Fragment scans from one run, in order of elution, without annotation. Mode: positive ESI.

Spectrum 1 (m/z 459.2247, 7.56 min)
peak_list = {457.354: 999, 299.069: 56, 269.139: 69, 267.127: 58, 255.124: 70, 237.109: 52, 209.085: 50, 197.080: 99, 181.085: 70, 179.107: 62, 165.090: 54, 137.058: 113, 127.039: 52, 123.117: 61, 123.082: 142, 123.042: 163, 121.105: 60, 113.058: 66, 107.087: 66, 99.044: 57, 97.064: 103, 95.088: 71}

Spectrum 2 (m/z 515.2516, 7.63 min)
peak_list = {513.267: 271, 325.162: 316, 295.157: 419, 271.117: 456, 255.124: 519, 253.109: 388, 251.130: 441, 237.113: 635, 209.078: 860, 197.078: 345, 195.103: 460, 193.084: 393, 181.084: 640, 165.089: 294, 139.073: 346, 137.096: 446, 137.059: 508, 125.060: 311, 123.081: 672, 123.042: 999, 97.066: 433, 95.085: 286}

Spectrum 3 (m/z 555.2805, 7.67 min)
peak_list = {553.291: 449, 552.271: 782, 311.147: 554, 309.135: 650, 295.156: 482, 295.117: 521, 265.105: 475, 255.123: 591, 253.106: 520, 251.128: 538, 237.112: 371, 223.096: 365, 209.079: 721, 197.080: 497, 195.100: 550, 193.084: 380, 181.086: 668, 179.070: 418, 123.081: 573, 123.042: 999, 113.060: 507, 97.065: 492}

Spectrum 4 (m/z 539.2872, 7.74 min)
peak_list = {537.291: 999, 522.270: 43, 510.298: 104, 509.295: 270, 437.277: 68, 311.148: 40, 295.155: 51, 295.116: 73, 267.123: 57, 253.141: 46, 251.127: 37, 237.109: 80, 221.118: 36, 209.081: 72, 195.101: 65, 181.085: 77, 179.106: 72, 179.067: 59, 137.059: 40, 123.081: 60, 123.043: 88, 109.102: 36}

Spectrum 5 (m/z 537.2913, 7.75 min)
peak_list = {537.292: 999, 523.272: 30, 522.268: 56, 511.300: 24, 510.299: 130, 509.296: 389, 508.254: 46, 494.273: 22, 449.238: 23, 438.280: 32, 437.274: 87, 436.265: 19, 422.252: 19, 421.242: 19, 295.153: 20, 295.118: 16, 251.129: 16, 237.110: 17, 193.086: 18, 181.085: 18, 123.080: 24, 123.043: 22}

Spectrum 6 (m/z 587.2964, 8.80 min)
peak_list = {341.162: 103, 329.162: 194, 327.147: 84, 302.160: 196, 301.158: 934, 300.146: 167, 299.143: 999, 295.154: 109, 267.123: 108, 255.125: 115, 253.110: 88, 251.128: 77, 237.112: 103, 223.097: 92, 209.081: 137, 197.082: 110, 183.065: 87, 181.085: 138, 179.108: 98, 137.058: 118, 123.082: 107, 123.043: 196}

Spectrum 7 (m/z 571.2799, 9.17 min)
peak_list = {568.569: 270, 329.161: 532, 325.165: 277, 323.150: 286, 313.166: 370, 311.150: 527, 309.133: 316, 297.136: 307, 295.155: 324, 267.123: 382, 255.124: 699, 237.113: 726, 209.081: 480, 197.079: 499, 195.100: 461, 193.086: 474, 183.064: 335, 181.086: 679, 165.053: 316, 137.058: 622, 123.081: 422, 123.042: 999}

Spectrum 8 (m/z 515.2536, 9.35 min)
peak_list = {513.268: 326, 512.510: 311, 295.156: 283, 283.266: 382, 267.122: 427, 256.268: 279, 255.122: 589, 251.128: 407, 237.112: 645, 235.133: 280, 223.097: 277, 209.082: 536, 197.080: 556, 195.101: 418, 193.087: 363, 183.065: 302, 181.085: 762, 179.069: 334, 137.058: 494, 123.082: 460, 123.043: 999, 97.064: 429}

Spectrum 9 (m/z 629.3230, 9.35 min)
peak_list = {627.504: 286, 627.339: 302, 369.190: 291, 367.175: 296, 341.162: 435, 329.162: 843, 325.166: 279, 323.153: 288, 311.150: 401, 295.155: 270, 267.122: 290, 255.123: 517, 237.111: 502, 209.081: 675, 197.081: 590, 195.100: 365, 193.088: 278, 181.085: 472, 179.071: 389, 137.058: 435, 123.082: 347, 123.042: 999}

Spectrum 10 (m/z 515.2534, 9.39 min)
peak_list = {513.276: 360, 512.511: 262, 283.265: 292, 267.125: 408, 256.267: 403, 255.123: 492, 237.114: 422, 223.095: 237, 211.097: 303, 209.080: 562, 197.082: 465, 195.102: 307, 193.083: 375, 183.065: 255, 181.086: 873, 179.070: 232, 169.088: 241, 137.095: 234, 137.059: 559, 123.082: 601, 123.043: 999, 97.065: 302}

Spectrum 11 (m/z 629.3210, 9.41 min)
peak_list = {627.501: 388, 385.188: 337, 369.192: 417, 341.162: 707, 329.159: 999, 325.166: 519, 323.151: 707, 313.168: 375, 311.150: 718, 295.156: 448, 255.122: 533, 253.109: 338, 237.112: 609, 211.095: 387, 209.082: 839, 197.081: 489, 195.101: 704, 193.085: 477, 181.086: 837, 137.059: 656, 123.081: 483, 123.043: 915}

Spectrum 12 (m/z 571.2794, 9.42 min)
peak_list = {569.295: 300, 329.160: 711, 325.163: 479, 313.165: 238, 309.169: 294, 297.135: 255, 295.157: 252, 293.141: 233, 267.124: 282, 255.122: 246, 253.142: 219, 237.111: 399, 209.081: 461, 197.081: 491, 195.102: 521, 193.086: 324, 181.087: 542, 179.070: 265, 139.076: 308, 137.058: 577, 123.081: 348, 123.043: 999}

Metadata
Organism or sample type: Homo sapiens
Mass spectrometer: maXis
Preparation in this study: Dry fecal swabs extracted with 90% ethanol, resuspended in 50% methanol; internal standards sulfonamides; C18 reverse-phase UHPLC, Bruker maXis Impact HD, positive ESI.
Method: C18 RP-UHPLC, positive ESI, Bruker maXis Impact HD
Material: feces (swab extract)
Extract: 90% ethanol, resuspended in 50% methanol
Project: feeding study
